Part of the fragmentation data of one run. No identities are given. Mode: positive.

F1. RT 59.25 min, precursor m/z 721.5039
         M/Z       RA [%]
=========================
    183.9937          100
    580.6697           14
    185.0219           12
    703.7220            4
    597.7087            3
    575.6993            3
    579.7793            3

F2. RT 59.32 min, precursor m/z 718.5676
         M/Z       RA [%]
=========================
    379.2836          100
    378.2861           75
    577.5721           69
    183.9774           67
    380.2717           52
    700.6099           34
    393.2891           29
    340.2890           27
    392.3184           20
    339.2976           18

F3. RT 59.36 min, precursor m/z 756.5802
         M/Z       RA [%]
=========================
    393.3348          100
    392.3441           72
    394.3137           50
    364.3038           37
    615.6501           36
    697.5779           30
    738.6721           29
    365.2921           26
    363.3126           17
    391.3401            6

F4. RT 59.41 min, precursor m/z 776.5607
         M/Z       RA [%]
=========================
    733.5661          100
    184.0041           21
    392.3101           15
    635.6525           13
    414.3430           10
    591.6499            8
    653.6418            8
    385.3065            6
    732.6125            5
    483.3104            4

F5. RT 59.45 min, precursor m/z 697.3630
         M/Z       RA [%]
=========================
    323.3306          100
    680.2713           61
    340.0187           31
    305.2905           19
    678.7196            3
    322.2418            2

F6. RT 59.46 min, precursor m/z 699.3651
         M/Z       RA [%]
=========================
    682.2804          100
    323.3529           75
    325.3657           47
    342.1096           22
    340.0503           17
    305.2761           12
    341.0677           10
    680.9168            8
    306.3734            7
    679.8469            3

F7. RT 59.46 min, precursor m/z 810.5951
         M/Z       RA [%]
=========================
    146.9819          100
    627.5326           79
    184.0734           50
    605.5513           49
    751.5249           25
    628.5364           11
    810.5999           10
    606.5538            7
    467.2540            6
    752.5288            4

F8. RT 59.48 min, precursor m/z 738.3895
         M/Z       RA [%]
=========================
    695.5844          100
    294.2902            9
    295.2976            9
    400.3065            5
    378.3801            5
    597.6396            4
    615.6440            3
    720.6797            3
    414.3367            3
    163.9967            3

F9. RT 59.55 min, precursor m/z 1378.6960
         M/Z       RA [%]
=========================
   1304.0404          100
   1286.1547           70
    795.7950           64
   1012.9336           62
   1061.1378           58
    975.8883           53
   1089.3871           51
    982.7222           50
    551.3607           48
   1024.4886           34

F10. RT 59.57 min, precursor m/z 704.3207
         M/Z       RA [%]
=========================
    563.6336          100
    184.0164           91
    365.2965           86
    364.2974           77
    686.6641           49
    366.3829           30
    340.2962           24
    685.6545           22
    378.3453           14
    392.4085           11

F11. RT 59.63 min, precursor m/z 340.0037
         M/Z       RA [%]
=========================
    276.0544          100
    265.2524           38
    262.9731           28
    322.3672           27
    247.2537           20
    219.0381           17
    103.9841           14
    109.1452           11
    121.0230           10
    135.1530           10

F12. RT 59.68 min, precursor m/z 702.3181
         M/Z       RA [%]
=========================
    702.3210          100
    592.1201            4
    143.8311            4
    629.2916            4
    644.4739            4
    368.3458            4
     94.9247            4
    263.9269            4
    124.9491            4
    122.1558            3

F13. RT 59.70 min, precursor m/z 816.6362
         M/Z       RA [%]
=========================
    183.9931          100
    184.9785           26
    757.6053           14
    186.0653           10
    773.6226            6
    693.4731            5
    631.6707            5
    675.5913            2

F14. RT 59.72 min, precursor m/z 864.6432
         M/Z       RA [%]
=========================
    183.9762          100
    782.6622           30
    805.6377           26
    679.6031           15
    804.6370            9
    681.6288            4
    777.6594            4
    846.6182            3
    578.4836            3

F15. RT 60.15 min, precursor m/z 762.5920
         M/Z       RA [%]
=========================
    184.0032          100
    185.0076           12
    638.6623            7
    637.6648            5
    663.5212            5
    294.2925            4
    185.9954            3
    616.6675            2

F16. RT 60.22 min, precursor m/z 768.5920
         M/Z       RA [%]
=========================
    709.5141          100
    184.0734           97
    627.5292           43
    379.3206           41
    563.5397           36
    146.9819           28
    768.5892           23
    164.0084           22
    605.5506           18
    363.2892           16

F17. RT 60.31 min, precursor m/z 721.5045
         M/Z       RA [%]
=========================
    183.9705          100
    184.9508           26
    704.7816           20
    364.2502           15
    705.5961            9
    703.7104            7
    623.6111            6
    663.6135            5
    359.3443            5
    624.7129            4

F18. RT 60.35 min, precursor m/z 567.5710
         M/Z       RA [%]
=========================
    310.3318          100
    282.3211           87
    328.3262           31
    548.5832           27
    300.3170           24
    311.2726           24
    327.3600           23
    283.2587           22
    299.3382           20
    549.5784            5

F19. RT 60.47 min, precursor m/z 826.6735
         M/Z       RA [%]
=========================
    184.0733          100
    185.0770           16
    783.5291           14
    685.5529           14
    164.0084            8
    120.9661            6
    222.0138            6
    487.2217            5
    186.0779            5
    335.3309            3

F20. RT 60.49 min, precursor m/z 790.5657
         M/Z       RA [%]
=========================
    605.5869          100
    183.9847           82
    184.9786           19
    747.6234            5
    185.9549            4
    649.5304            2
    731.6626            2
    591.6901            2

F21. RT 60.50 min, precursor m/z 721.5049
         M/Z       RA [%]
=========================
    183.9834          100
    185.0170            9
    580.6340            5
    703.6708            4
    565.6782            3
    623.6240            2
    661.6302            2

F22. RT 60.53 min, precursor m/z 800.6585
         M/Z       RA [%]
=========================
    184.0554          100
    659.7390           37
    782.7768           22
    185.0122           19
    757.6098           14
    658.8329            6
    620.7485            5
    741.6797            5
    186.0458            4
    781.9179            4

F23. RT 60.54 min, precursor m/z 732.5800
         M/Z       RA [%]
=========================
    393.3580          100
    392.3796           63
    394.3323           61
    365.3154           52
    714.6827           43
    364.3314           37
    366.3033           27
    340.3524           23
    368.3766           17
    339.3586           16

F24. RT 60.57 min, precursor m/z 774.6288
         M/Z       RA [%]
=========================
    184.0734          100
    185.0770           16
    186.0777            4
    124.9999            2

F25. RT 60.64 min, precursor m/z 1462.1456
         M/Z       RA [%]
=========================
    730.6595          100
    731.6795           97
    392.3564           56
    732.5106           46
    981.8892           35
    982.9811           32
    340.2490           26
    980.9816           24
    589.5936           22
   1321.1013           15

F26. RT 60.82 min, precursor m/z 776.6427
         M/Z       RA [%]
=========================
    184.0094          100
    652.6769           41
    184.9824           21
    776.6383           16
    733.5991            6
    185.9846            5

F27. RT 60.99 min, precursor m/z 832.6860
         M/Z       RA [%]
=========================
    691.6614          100
    773.6246           20
    447.3632           16
    183.9794           14
    814.7143           14
    633.6451           14
    418.3234           12
    448.3598           12
    446.4072           11
    647.7466           11

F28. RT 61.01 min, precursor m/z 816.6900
         M/Z       RA [%]
=========================
    184.0734          100
    185.0770           29
    186.0778           19
    124.9999            9
     98.9840            2
    187.0811            2

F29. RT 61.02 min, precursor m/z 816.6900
         M/Z       RA [%]
=========================
    183.9920          100
    184.9905           39
    798.7829           25
    185.9671           23
    757.7019           10
    816.6892            7
    773.6390            6
    631.6443            4
    799.7964            3
    186.9166            3

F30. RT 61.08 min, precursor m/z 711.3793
         M/Z       RA [%]
=========================
    337.3482          100
    565.6180           94
    694.2122           63
    587.6051           43
    591.6494           29
    319.2938           27
    339.9788           25
    613.6236           15
    590.6568           11
    612.6213           11

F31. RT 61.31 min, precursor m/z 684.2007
         M/Z       RA [%]
=========================
    341.0182          100
    359.0291           63
    355.0705           62
    221.0848           46
    429.0891           38
    149.0451           28
    225.0432           25
    281.0517           18
    285.0102           17
    400.9850           16

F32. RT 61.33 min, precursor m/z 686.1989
         M/Z       RA [%]
=========================
    341.0176          100
    343.0155           96
    361.0262           71
    357.0679           70
    221.0844           69
    359.0285           63
    355.0699           61
    342.0183           53
    431.0868           52
    149.0449           49

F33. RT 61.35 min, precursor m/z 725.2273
         M/Z       RA [%]
=========================
    364.2624          100
    365.2468           37
    681.5944           36
    666.5285           32
    361.2713           25
    627.5670           23
    682.6318           18
    600.5620           18
    707.6345           16
    362.2537           14

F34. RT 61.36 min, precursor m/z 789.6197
         M/Z       RA [%]
=========================
    184.0087          100
    185.0123           15
    771.7697            4
    691.5965            3
    186.0048            2
    604.6238            2
    348.3791            2
    770.8578            2

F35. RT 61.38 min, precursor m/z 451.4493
         M/Z       RA [%]
=========================
    397.4255          100
    377.4179           15
    359.4096            4
    379.3991            4
    361.4122            3

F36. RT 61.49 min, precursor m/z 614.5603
         M/Z       RA [%]
=========================
    579.5634          100
    597.5583           91
    314.2864           45
    340.2867           34
    341.2941           28
    315.2679           25
    313.2972           23
    339.3223           18
    596.6721           13
    264.2432            4

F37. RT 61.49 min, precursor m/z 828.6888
         M/Z       RA [%]
=========================
    184.0733          100
    785.5455           29
    164.0084           26
    687.5688           25
    120.9661           18
    489.2380           10
    335.3308            8
    665.5870            6
    705.5800            4
    145.9978            4

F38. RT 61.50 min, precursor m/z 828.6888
         M/Z       RA [%]
=========================
    785.6487          100
    666.7789           30
    687.6995           16
    705.7131            9
    184.0187            9
    442.3643            7
    629.6889            5
    810.8376            4
    507.3157            3
    468.3758            3

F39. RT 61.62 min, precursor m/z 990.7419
         M/Z       RA [%]
=========================
    972.8054          100
    648.8284           52
    931.0292           17
    810.8528           17
    973.8792           15
    828.8589           15
    796.7871           13
    850.9650            8
    749.6895            7
    931.8433            7

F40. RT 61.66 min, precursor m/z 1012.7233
         M/Z       RA [%]
=========================
   1012.7273          100
    850.6741           13
    851.6785            6

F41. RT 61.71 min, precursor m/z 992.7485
         M/Z       RA [%]
=========================
    974.7746          100
    975.8082           99
    932.6057           60
    649.7982           39
    933.6700           37
    934.7243           20
    810.7146           20
    650.8726           18
    659.5765           15
    948.9389           14

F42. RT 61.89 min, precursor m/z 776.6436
         M/Z       RA [%]
=========================
    183.9915          100
    652.6757           27
    184.9724           22
    185.9772            6
    635.6598            3
    733.5975            2

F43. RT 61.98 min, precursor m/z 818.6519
         M/Z       RA [%]
=========================
    184.0733          100
    185.0770           25
    186.0778           12
    124.9998            4

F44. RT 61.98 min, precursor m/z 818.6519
         M/Z       RA [%]
=========================
    184.0336          100
    633.7057           40
    185.0223           29
    434.4366           22
    186.0228           18
    759.6334           12
    800.7596            8
    385.3929            5
    775.7354            2

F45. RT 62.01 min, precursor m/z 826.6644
         M/Z       RA [%]
=========================
    685.7057          100
    183.9949           99
    627.6130           22
    767.6374            8
    725.5875            8
    184.9814            7
    685.0034            5
    783.5719            4
    221.9132            4
    766.7139            4

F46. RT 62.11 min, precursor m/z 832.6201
         M/Z       RA [%]
=========================
    474.3729          100
    446.3705           39
    814.6605           18
    359.2557           15
    472.4091           13
    387.2834            9
    420.3581            4
    773.4966            4
    633.6318            4
    691.6650            4

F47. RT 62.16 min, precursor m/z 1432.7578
         M/Z       RA [%]
=========================
    953.8856          100
   1373.4475           86
    709.6815           85
    818.2007           66
    974.0291           63
   1372.6678           56
   1415.1108           54
   1188.2555           52
    737.8120           49
    861.8552           47

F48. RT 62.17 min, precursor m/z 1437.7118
         M/Z       RA [%]
=========================
    996.9174          100
   1074.8763           87
    644.7994           84
    857.7993           84
   1378.5907           79
   1241.8785           79
    956.9449           77
    615.7817           77
    822.7892           69
    370.7254           65

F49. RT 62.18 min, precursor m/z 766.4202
         M/Z       RA [%]
=========================
    184.0733          100
    723.5297           25
    164.0083           25
    668.4745           20
    120.9661           14
    146.9819           12
    707.5015           11
    294.3157            7
    625.5624            7
    603.5759            7

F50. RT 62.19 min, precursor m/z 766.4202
         M/Z       RA [%]
=========================
    723.6151          100
    707.5715           62
    625.5654           22
    668.5400           20
    183.9624           17
    428.4326            5
    722.9915            5
    748.6638            5
    643.7167            5
    603.6143            4

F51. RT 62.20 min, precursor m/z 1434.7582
         M/Z       RA [%]
=========================
   1417.3539          100
   1374.1465           61
    796.5929           60
    848.5184           59
   1390.4467           50
   1082.6521           50
    824.7590           45
   1416.3434           43
   1154.6069           42
    688.6973           36

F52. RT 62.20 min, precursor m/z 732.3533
         M/Z       RA [%]
=========================
    184.0733          100
    732.3540           87

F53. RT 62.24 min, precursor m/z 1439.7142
         M/Z       RA [%]
=========================
   1421.2914          100
    565.5504           97
   1422.3502           73
    815.7305           72
    796.9509           61
   1077.9053           60
   1303.9247           59
   1379.4573           59
   1294.0139           52
   1380.2344           51

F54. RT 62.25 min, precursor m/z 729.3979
         M/Z       RA [%]
=========================
    352.4127          100
    712.4763           79
    353.3876           67
    711.8208           64
    341.9445           31
    669.6495           22
    390.2780           21
    391.4183           19
    710.9406           16
    355.3655           15

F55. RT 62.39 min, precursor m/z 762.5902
         M/Z       RA [%]
=========================
    183.9745          100
    184.9781           11
    577.5850            9
    663.5525            5
    664.6426            4
    621.5914            3
    185.9777            3
    744.8228            3

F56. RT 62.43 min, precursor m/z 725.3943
         M/Z       RA [%]
=========================
    351.4163          100
    708.4037           43
    340.0559           23
    707.3143            6

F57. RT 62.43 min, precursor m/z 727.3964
         M/Z       RA [%]
=========================
    710.3082          100
    351.4307           99
    342.1757           30
    340.0682           14
    341.2054           10
    708.4834            9
    707.4608            4
    668.6589            3
    365.3776            2

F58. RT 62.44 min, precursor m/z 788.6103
         M/Z       RA [%]
=========================
    184.0180          100
    605.6274           60
    184.9754           11
    666.7147            7
    772.7463            5
    649.6757            3
    731.6879            3

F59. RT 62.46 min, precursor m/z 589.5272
         M/Z       RA [%]
=========================
     95.0856          100
     97.1009           90
    123.1167           88
    109.1016           83
    121.1018           64
    111.1166           51
    137.1330           40
    317.0857           39
     93.0697           37
    474.1994           35

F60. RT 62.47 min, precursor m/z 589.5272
         M/Z       RA [%]
=========================
    571.5506          100
    572.6556           22
    307.3160           21
    531.5714           14
    529.5416           10
    546.4967            6
    553.6461            6
    547.7883            6
    515.5745            5
    523.6083            5

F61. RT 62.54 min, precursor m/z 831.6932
         M/Z       RA [%]
=========================
    183.9647          100
    813.7288           33
    788.6275           29
    669.7565           11
    787.6506            6
    690.6800            5
    668.6893            2
    708.6981            2

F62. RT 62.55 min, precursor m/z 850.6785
         M/Z       RA [%]
=========================
    184.0734          100
    850.6738           30
    667.6204            4
    709.6132            3
    125.0000            3

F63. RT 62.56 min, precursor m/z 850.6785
         M/Z       RA [%]
=========================
    709.6858          100
    791.6926           23
    183.9859           21
    790.6894           15
    651.5989            3

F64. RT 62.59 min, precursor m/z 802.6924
         M/Z       RA [%]
=========================
    184.0119          100
    184.9882           12
    784.7912           10
    759.6547           10
    661.6855            8
    783.8123            4

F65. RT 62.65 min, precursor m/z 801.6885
         M/Z       RA [%]
=========================
    184.0045          100
    660.6951           25
    783.7805           12
    184.9519            4
    659.8490            2

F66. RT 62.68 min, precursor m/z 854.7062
         M/Z       RA [%]
=========================
    671.6139          100
    184.0733           47
    670.6100           15
    795.6072           10
    146.9818            7
    185.0771            5
    167.9801            3
    124.9996            3
    186.0779            2
    120.9663            2

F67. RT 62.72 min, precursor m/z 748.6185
         M/Z       RA [%]
=========================
    183.9654          100
    607.6371            9
    364.2516            8
    385.2835            4
    730.6812            3
    184.9533            3

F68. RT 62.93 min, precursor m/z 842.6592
         M/Z       RA [%]
=========================
    184.0083          100
    787.4254           43
    657.6339            5
    783.6509            4
    680.7334            3
    824.8920            3
    782.7140            3
    731.3698            2

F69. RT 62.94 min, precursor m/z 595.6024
         M/Z       RA [%]
=========================
    310.3804          100
    311.3479           52
    328.3726           28
    327.3702           17
    329.3706           13
    577.7058           13
    312.3361            7
    576.6898            6

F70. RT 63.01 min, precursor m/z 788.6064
         M/Z       RA [%]
=========================
    184.0378          100
    647.7275           49
    732.4038           12
    603.6617           10
    731.4347            6
    733.3948            2
    185.0435            2
    770.8073            2

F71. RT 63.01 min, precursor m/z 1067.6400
         M/Z       RA [%]
=========================
    899.4564          100
    955.5189           97
    843.3937           92
    787.3327           20
    900.4593           20
    956.5209           18
    844.3965           16
   1011.5814           16
    788.3316            3
   1012.5902            3

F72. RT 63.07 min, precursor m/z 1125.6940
         M/Z       RA [%]
=========================
   1067.6951          100
   1108.0797           54
   1107.1390           30
   1066.0171           20
   1109.0001           16
   1011.8591           15
   1064.1030           12
    802.1714           11
    815.8031           10
   1069.2440           10

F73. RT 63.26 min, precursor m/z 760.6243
         M/Z       RA [%]
=========================
    619.6663          100
    184.0248           23
    421.3840           16
    422.3601           11
    393.3379           10
    420.3969           10
    365.2998            9
    742.6736            8
    364.3038            8
    392.3379            8

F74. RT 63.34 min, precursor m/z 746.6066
         M/Z       RA [%]
=========================
    184.0154          100
    605.6147           59
    703.5700            6
    728.7458            5
    420.3684            4

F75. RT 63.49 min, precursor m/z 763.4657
         M/Z       RA [%]
=========================
    407.4412          100
    389.4664           43
    184.0236           25
    322.0328           24
    746.5161           18
    621.7265           14
    622.7233           10
    745.8952            6
    506.1719            6
    578.6370            5

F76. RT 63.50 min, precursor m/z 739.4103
         M/Z       RA [%]
=========================
    365.3219          100
    722.1548           41
    347.3235           31
    339.9913           21
    619.6155           20
    641.6439           15
    640.6583           11
    618.6346            8
    614.6601            8
    592.7225            5

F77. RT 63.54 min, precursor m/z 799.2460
         M/Z       RA [%]
=========================
    739.5857          100
    183.9618           89
    657.6815           26
    740.5746           24
    781.6791           19
    738.6838           15
    755.5761           15
    658.7439           14
    780.7446           13
    591.6343            7

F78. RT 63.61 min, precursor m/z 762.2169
         M/Z       RA [%]
=========================
    620.6923          100
    183.9840           79
    283.0367           72
    507.1356           70
    505.1381           62
    281.0095           46
    506.1432           41
    431.1019           41
    282.0220           37
    621.6429           31

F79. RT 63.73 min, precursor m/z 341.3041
         M/Z       RA [%]
=========================
    285.2387          100
    267.2035           56
     97.0450           36
     95.0216           36
    109.0287           30
    123.0288           23
     81.0439           23
    111.0352           20
     83.0816           18
    249.1913           17

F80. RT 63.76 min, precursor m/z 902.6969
         M/Z       RA [%]
=========================
    183.9521          100
    761.7240           36
    842.6720           32
    843.6769           21
    884.9060           13
    883.9143            5
    592.5916            5
    719.7461            4
    841.5465            3
    717.6550            3

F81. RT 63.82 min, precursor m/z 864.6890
         M/Z       RA [%]
=========================
    864.6901          100
    184.0734           21
    681.6359           13
    146.9820            6
    680.6313            2
    484.3243            2
    702.6379            1
    124.9999            1
    641.6429            1
    684.6263            1

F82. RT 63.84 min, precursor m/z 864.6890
         M/Z       RA [%]
=========================
    805.7452          100
    804.7891           48
    681.7383            6
    184.0205            3
    723.7590            2

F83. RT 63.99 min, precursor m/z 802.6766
         M/Z       RA [%]
=========================
    184.0060          100
    662.7192           72
    661.7412           11
    184.9839            7
    802.6877            6

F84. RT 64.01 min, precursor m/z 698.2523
         M/Z       RA [%]
=========================
    221.0845          100
    225.0429           52
    149.0449           39
    281.0512           39
    295.1031           31
    239.0951           28
    299.0615           24
    207.0323           22
    147.0656           15
    369.1218           14

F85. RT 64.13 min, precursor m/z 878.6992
         M/Z       RA [%]
=========================
    183.9515          100
    737.6993           95
    819.6418           21
    736.7234            8
    818.7135            6
    695.6696            6
    796.6567            5
    592.5857            4
    860.7269            3
    184.8921            3

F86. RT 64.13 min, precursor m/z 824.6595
         M/Z       RA [%]
=========================
    765.5765          100
    184.0734           34
    164.0085           33
    683.5948           32
    824.6496           31
    619.6024           28
    146.9819           20
    661.6133           20
    766.5800           17
    781.5718           16

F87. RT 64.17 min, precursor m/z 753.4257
         M/Z       RA [%]
=========================
    379.3860          100
    361.3668           39
    736.2588           33
    339.9814           24
    378.7775            8
    392.2903            7
    393.3170            4
    709.5917            3
    734.3951            3
    735.2236            2

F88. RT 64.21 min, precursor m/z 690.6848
         M/Z       RA [%]
=========================
    565.3714          100
    579.3624           39
    672.6696           33
    496.6827           27
    632.7567           24
    673.5772           22
    183.9891           20
    630.5881           10
    453.3163            8
    549.5637            8

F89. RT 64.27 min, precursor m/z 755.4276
         M/Z       RA [%]
=========================
    379.4351          100
    738.3550           75
    380.4361           46
    361.4376           30
    342.0211           16
    340.0290           14
    737.1422           11
    341.0878            9
    695.6498            3
    378.0309            3

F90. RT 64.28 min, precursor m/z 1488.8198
         M/Z       RA [%]
=========================
   1470.3131          100
   1429.2041           93
    915.5253           79
   1273.2292           72
    858.7172           62
   1151.0895           61
    890.8458           58
    836.8085           56
   1152.2242           53
    898.9373           52

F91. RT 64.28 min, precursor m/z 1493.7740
         M/Z       RA [%]
=========================
    891.7012          100
    893.6532           43
    873.6238           34
    921.4749           28
   1476.4509           19
    760.7704           15
    721.5593           13
    877.5997           13
    701.1018           12
    774.8140           12

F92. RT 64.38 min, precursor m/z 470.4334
         M/Z       RA [%]
=========================
    470.4352          100
    329.1723            1

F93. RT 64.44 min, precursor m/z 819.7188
         M/Z       RA [%]
=========================
    184.0056          100
    184.9854           28
    801.8239           14
    185.9815            9
    760.7050            4
    634.6808            3
    759.7438            2

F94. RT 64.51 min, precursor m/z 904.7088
         M/Z       RA [%]
=========================
    183.9633          100
    845.6290           35
    844.6353           31
    763.7784           28
    886.8475           15
    887.8164           14
    822.7327           13
    886.2267           10
    592.4897           10
    605.6038            6

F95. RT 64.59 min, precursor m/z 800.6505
         M/Z       RA [%]
=========================
    184.0077          100
    740.6815           67
    659.6986           29
    741.7272           27
    739.8109            6
    782.7847            6
    757.6160            5
    504.4177            4
    781.8189            4

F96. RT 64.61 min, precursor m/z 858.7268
         M/Z       RA [%]
=========================
    815.7343          100
    840.7599           38
    474.4106           29
    717.7173           20
    673.6411           17
    183.9855           17
    799.6838           13
    771.5981           11
    816.7786           11
    798.6413            9

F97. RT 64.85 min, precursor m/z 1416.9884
         M/Z       RA [%]
=========================
    871.6100          100
    843.5468           83
    853.6022           55
    825.5480           37
    869.4933           37
    897.5233           34
   1399.2715           24
    817.5680           20
    870.6246           18
    845.6373           15

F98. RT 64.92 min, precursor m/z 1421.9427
         M/Z       RA [%]
=========================
    274.9691          100
    575.5034           27
    573.4877           25
    547.4717           17
    601.5192           16
    256.9587           14
    576.5071            5
    574.4907            5
     95.0853            5
    176.9923            5

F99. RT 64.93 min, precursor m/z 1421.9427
         M/Z       RA [%]
=========================
    847.5281          100
    849.5588           99
    875.5327           66
    821.5056           55
    575.5988           35
    573.5774           33
    601.6128           20
    547.5578           20
    829.5454            5
    873.5355            5

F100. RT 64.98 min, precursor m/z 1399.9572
         M/Z       RA [%]
=========================
    824.5940          100
    547.5024           92
    823.5806           81
    851.6895           81
   1382.3610           78
   1356.6385           61
    825.8484           59
    853.7534           56
   1381.4396           55
   1370.3896           46

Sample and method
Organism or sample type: Homo sapiens
MS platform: LTQ Orbitrap Velos
Study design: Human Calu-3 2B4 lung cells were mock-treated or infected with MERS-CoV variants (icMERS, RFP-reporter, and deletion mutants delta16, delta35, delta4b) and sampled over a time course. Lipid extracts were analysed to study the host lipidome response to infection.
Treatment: icMERS-CoV infection
Method: lipidomics, positive mode
Material: Calu-3 2B4 cells
Time: 3 hours
Title: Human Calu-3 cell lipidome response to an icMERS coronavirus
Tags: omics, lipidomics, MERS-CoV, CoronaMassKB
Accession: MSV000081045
